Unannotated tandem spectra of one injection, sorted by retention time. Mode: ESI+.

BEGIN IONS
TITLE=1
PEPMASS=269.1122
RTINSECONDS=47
99.0409 3
110.0345 4
110.0692 3
117.0558 3
120.0812 27
121.0808 4
123.0456 3
130.0870 3
135.0310 13
136.0312 3
136.0762 10
137.0467 4
150.0592 2
152.0566 100
153.0428 8
153.0591 8
154.0620 2
165.0549 4
180.0660 3
182.0812 5
206.0782 2
234.9511 4
END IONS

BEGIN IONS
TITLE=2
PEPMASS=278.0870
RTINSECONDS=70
70.0704 5
84.0807 5
117.9984 5
149.0252 5
152.9525 5
170.9626 5
198.9291 13
202.0693 8
204.0880 15
213.9234 5
214.0726 9
216.9381 17
217.9364 5
232.0833 15
234.9513 100
235.9516 11
236.9504 9
248.9410 9
252.9630 41
254.9565 6
260.0769 9
END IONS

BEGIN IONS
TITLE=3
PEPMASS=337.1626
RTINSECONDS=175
70.0672 3
84.0830 3
86.0349 4
86.0967 4
110.0718 4
120.0808 24
129.1020 3
130.0686 2
130.0856 5
136.0770 4
137.0621 3
141.0624 2
146.0625 2
147.1129 4
156.0740 3
167.0726 5
169.0942 2
176.0689 3
179.0829 2
186.0840 2
187.1450 2
201.0560 2
234.1234 100
235.1269 17
282.0762 2
END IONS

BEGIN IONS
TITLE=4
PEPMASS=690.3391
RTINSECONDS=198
116.0699 4
211.1445 4
213.1233 100
214.1256 15
229.1156 2
248.0975 3
281.0937 4
283.1106 3
301.1197 5
311.1070 7
319.1300 3
326.2079 2
329.1177 14
347.1282 11
348.1314 2
365.1350 2
394.1766 4
424.1929 8
442.2029 5
460.2145 4
461.2088 2
478.2218 5
636.3074 2
688.3475 3
690.3356 3
END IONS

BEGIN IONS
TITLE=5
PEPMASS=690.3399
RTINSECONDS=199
70.0670 2
86.0975 3
116.0716 4
136.0744 2
211.1450 3
212.0735 2
213.1234 100
214.1262 14
215.1373 3
248.0960 4
281.0951 5
301.1196 5
311.1077 7
312.1057 3
319.1320 2
326.2103 3
329.1159 12
330.1215 4
347.1248 9
348.1286 3
394.1785 4
424.1921 8
425.1978 2
442.2040 8
460.2114 5
478.2191 4
636.3081 3
690.3423 2
END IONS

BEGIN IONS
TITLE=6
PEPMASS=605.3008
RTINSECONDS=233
70.0660 7
86.0970 17
104.0527 7
110.0719 15
120.0818 7
136.0742 12
156.0776 48
157.0815 8
171.0762 46
187.1441 7
215.1374 14
216.0987 9
219.0807 51
229.1536 18
235.1178 28
242.1501 14
244.0937 13
245.0730 7
247.0746 17
253.1296 100
254.1343 12
279.1327 7
301.0691 7
301.1136 11
361.1170 15
366.2148 13
372.1494 9
592.3787 6
END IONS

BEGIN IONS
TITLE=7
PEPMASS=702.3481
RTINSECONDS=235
86.0970 6
101.0710 5
120.0810 16
136.0762 24
137.0791 4
147.1123 7
159.0922 7
192.1021 7
193.0955 5
216.1007 7
219.1135 4
226.1588 4
237.1236 100
238.1269 17
244.1327 5
244.1660 53
245.1684 6
251.1048 3
265.1190 14
266.1232 4
279.0978 8
357.2480 6
380.1440 8
429.1755 4
446.2010 5
458.2964 5
556.2419 4
702.3548 4
END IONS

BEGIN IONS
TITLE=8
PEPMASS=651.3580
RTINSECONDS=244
86.0980 23
166.0850 33
261.1607 24
264.1223 55
311.1715 43
313.1187 23
337.1194 100
338.1252 67
339.1333 47
339.1709 45
341.1879 43
359.1968 76
369.1531 31
369.1778 50
371.1579 48
377.2065 30
385.1382 22
387.1944 57
405.2040 24
452.2545 33
478.1989 99
479.2024 43
480.2112 24
482.2639 30
510.2258 52
597.3319 26
619.2786 80
620.2800 32
END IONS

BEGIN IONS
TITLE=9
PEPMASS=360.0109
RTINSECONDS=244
86.0970 9
105.0689 6
110.0733 5
120.0828 5
130.0637 6
141.0660 60
144.0797 13
156.0817 5
168.0835 9
168.1410 12
180.0836 6
214.0372 5
227.0659 5
239.0649 5
267.1194 4
286.1772 5
308.1957 12
309.2023 7
313.1556 5
326.2075 100
327.2120 23
338.9070 4
342.1688 8
343.1770 5
358.2341 44
END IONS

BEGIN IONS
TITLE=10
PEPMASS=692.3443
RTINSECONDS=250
86.0976 42
110.0721 15
120.0797 18
130.0652 53
130.0852 17
136.0748 24
159.0911 100
187.1439 12
212.1018 14
215.1392 15
217.1347 25
229.1191 18
230.0788 18
234.1326 21
235.1144 28
245.1304 32
260.1961 11
285.1593 11
331.1530 23
343.1608 12
344.1600 11
344.1954 11
345.1033 24
431.1945 11
458.1860 24
461.2756 28
504.3217 12
626.2666 15
END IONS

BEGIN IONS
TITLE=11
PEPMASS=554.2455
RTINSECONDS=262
86.0963 4
110.0701 1
120.0814 5
136.0744 4
167.0695 3
180.1041 2
187.1467 1
199.1820 2
213.1600 3
215.1393 3
229.1568 1
233.1586 2
243.1349 2
285.0810 1
309.1058 1
322.1198 1
343.1580 1
487.1721 1
500.2169 2
518.2264 5
536.2380 28
537.2369 10
538.2339 1
551.2719 1
551.3119 2
552.2432 2
552.3264 1
554.2459 100
END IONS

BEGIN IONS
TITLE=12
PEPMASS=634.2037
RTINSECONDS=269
86.0959 2
120.0815 4
201.0901 3
500.2125 2
502.2611 3
518.2275 4
520.2722 6
534.2206 14
535.2219 4
536.2353 100
537.2385 32
538.2385 8
540.2339 2
552.2300 2
554.2474 10
555.2445 4
END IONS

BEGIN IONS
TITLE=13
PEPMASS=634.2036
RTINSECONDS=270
120.0809 3
395.2547 2
502.2548 2
518.2305 3
520.2685 6
522.2506 3
534.2217 8
535.2248 4
536.2362 100
537.2386 27
538.2352 10
552.2321 2
554.2467 12
555.2431 2
END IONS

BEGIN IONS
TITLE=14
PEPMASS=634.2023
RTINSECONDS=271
86.0972 4
110.0693 2
120.0808 10
233.1644 10
260.1950 3
261.1580 4
339.1397 2
484.2454 3
502.2558 3
518.2250 3
520.2682 5
522.2437 2
534.2188 9
535.2264 3
536.2349 100
537.2394 32
538.2375 9
539.2384 3
552.2319 2
554.2465 9
555.2475 4
END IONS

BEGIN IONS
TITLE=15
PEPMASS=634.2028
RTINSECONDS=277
86.0960 2
120.0819 4
233.1656 3
337.1197 3
339.1330 4
500.2161 2
502.2603 2
518.2299 3
520.2709 5
522.2489 4
534.2222 4
536.2350 100
537.2378 29
538.2401 10
539.2411 2
554.2469 11
555.2536 5
END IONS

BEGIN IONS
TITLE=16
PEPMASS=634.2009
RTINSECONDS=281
120.0823 2
395.2541 2
502.2616 4
518.2250 5
520.2657 6
521.2753 2
522.2440 4
534.2221 4
536.2357 100
537.2394 28
538.2395 8
539.2415 2
554.2445 13
555.2488 3
603.2816 3
END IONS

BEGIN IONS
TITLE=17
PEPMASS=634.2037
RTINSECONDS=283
120.0822 2
148.0040 2
440.1471 2
484.2511 2
502.2601 5
518.2242 2
520.2661 7
534.2222 5
536.2358 100
537.2377 26
538.2400 7
540.2394 2
554.2440 12
555.2515 4
556.2484 3
603.2800 2
END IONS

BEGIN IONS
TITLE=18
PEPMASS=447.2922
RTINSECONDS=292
137.0465 2
183.1187 2
386.2718 2
445.2654 4
447.2945 100
END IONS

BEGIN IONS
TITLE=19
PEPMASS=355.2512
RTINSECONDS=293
81.0718 6
93.0716 7
95.0877 6
105.0685 7
107.0847 9
131.0849 5
133.0977 7
145.0995 6
147.1178 10
157.1015 5
159.1166 7
187.1464 5
199.1479 7
213.1635 6
215.0863 6
269.1394 6
337.2159 6
355.2468 100
END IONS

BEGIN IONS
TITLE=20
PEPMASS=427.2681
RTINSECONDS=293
93.0702 5
105.0700 5
114.0670 8
119.0871 5
121.0646 5
123.0793 4
133.1046 5
407.2855 6
425.2498 11
427.2663 100
END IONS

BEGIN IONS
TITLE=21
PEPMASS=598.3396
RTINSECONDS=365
162.0548 91
163.0593 7
190.0494 48
191.0545 3
208.0604 100
209.0642 14
227.1414 5
247.1689 3
337.2509 8
355.2634 54
356.2689 12
462.2669 10
463.2751 5
511.3090 14
513.3222 5
529.3199 14
530.3237 7
531.3209 7
547.3300 13
548.3289 4
557.3179 5
559.2952 5
575.3281 8
576.3341 3
577.3380 19
578.3400 5
593.3360 5
595.3592 8
END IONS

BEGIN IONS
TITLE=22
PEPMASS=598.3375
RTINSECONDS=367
146.0605 7
147.1169 8
162.0553 99
163.0555 8
190.0498 66
208.0605 100
209.0674 16
245.1524 7
319.2394 8
337.2524 15
355.2632 67
356.2649 23
462.2679 29
463.2714 10
511.3091 19
512.3148 12
513.3172 14
529.3188 21
530.3274 12
531.2927 9
531.3373 18
547.3265 17
548.3322 8
557.3112 8
559.2903 11
575.3234 22
577.3379 28
578.3419 8
END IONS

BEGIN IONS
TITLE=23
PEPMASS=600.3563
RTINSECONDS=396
149.1325 2
559.3312 8
575.3206 3
577.3427 100
578.2794 2
578.3467 36
579.3470 7
593.3408 3
595.3536 44
596.3565 16
597.3561 3
END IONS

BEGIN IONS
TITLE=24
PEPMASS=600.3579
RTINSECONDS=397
559.3323 7
560.3364 3
575.2955 4
577.2318 2
577.3419 100
578.3461 31
579.3490 8
595.3499 39
596.3535 14
597.3559 4
END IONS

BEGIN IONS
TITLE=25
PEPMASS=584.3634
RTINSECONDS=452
279.2295 3
513.2892 5
531.3013 3
532.3154 2
543.3402 6
549.3026 4
559.2922 5
561.3470 100
562.3497 40
563.3539 11
564.3517 2
579.3559 46
580.3571 15
581.3666 3
END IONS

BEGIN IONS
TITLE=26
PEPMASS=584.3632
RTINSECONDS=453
253.2166 2
279.2307 5
280.2351 2
297.2461 2
543.3327 5
559.2928 2
561.3473 100
562.3505 45
563.3531 8
579.3562 45
580.3601 14
581.3629 4
END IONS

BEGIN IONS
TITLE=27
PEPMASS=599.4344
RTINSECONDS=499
319.1956 17
320.1970 5
337.2061 100
338.2086 24
339.2115 3
355.2147 16
356.2158 3
END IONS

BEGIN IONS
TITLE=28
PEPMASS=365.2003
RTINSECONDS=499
319.1983 31
337.2059 100
338.2051 9
355.2161 16
356.2218 5
END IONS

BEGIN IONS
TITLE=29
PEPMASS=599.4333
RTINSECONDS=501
319.1938 19
320.1962 3
337.2051 100
338.2090 23
339.2118 3
355.2150 15
356.2185 3
END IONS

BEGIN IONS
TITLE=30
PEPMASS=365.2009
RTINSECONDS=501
319.1923 20
320.2005 4
337.2055 100
338.2079 12
355.2175 14
END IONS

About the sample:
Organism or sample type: Mus musculus
Mass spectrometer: maXis
Study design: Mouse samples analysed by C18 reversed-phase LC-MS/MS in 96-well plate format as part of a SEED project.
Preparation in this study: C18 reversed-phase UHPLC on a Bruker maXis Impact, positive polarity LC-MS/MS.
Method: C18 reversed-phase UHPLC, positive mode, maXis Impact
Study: SEED - select analysis files
Tags: SEED
